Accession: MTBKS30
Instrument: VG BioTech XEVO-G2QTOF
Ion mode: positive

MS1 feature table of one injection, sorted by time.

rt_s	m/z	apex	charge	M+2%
224	188.958	1.3e2	-	-
226	528.610	1.5e2	-	-
226	128.948	1.1e2	-	-
226	217.075	2.0e2	-	-
226	145.049	1.8e2	-	-
228	295.104	3.4e2	-	-
228	165.053	3.1e2	-	-
229	347.114	1.2e2	-	-
229	171.995	2.2e2	-	-
229	852.276	1.4e2	-	-
229	207.139	1.3e2	-	-
230	130.968	3.0e2	-	-
230	197.117	2.6e2	-	-
230	130.007	1.3e2	-	-
230	534.675	1.2e2	-	-
230	622.275	1.6e2	-	-
230	167.108	1.2e2	-	-
230	181.120	1.2e2	-	-
230	645.184	2.2e2	-	-
230	571.186	1.2e2	-	-
230	199.130	1.1e2	-	-
231	186.957	2.4e2	-	-
231	199.988	1.6e2	-	-
231	235.177	1.4e2	-	-
231	183.102	1.4e2	-	-
231	154.992	1.6e2	-	-
231	447.181	1.6e2	-	-
231	89.505	1.3e2	-	-
231	283.057	1.9e2	-	-
231	158.000	2.2e2	-	-
231	651.224	2.0e2	1	-
231	503.188	2.0e2	-	-
231	325.071	1.8e2	-	-
231	225.166	1.3e2	-	-
231	572.261	1.1e2	-	-
232	169.976	2.9e2	-	-
232	355.106	2.8e2	-	-
232	446.176	2.7e2	-	-
232	153.128	2.0e2	-	-
232	156.963	1.4e2	-	-
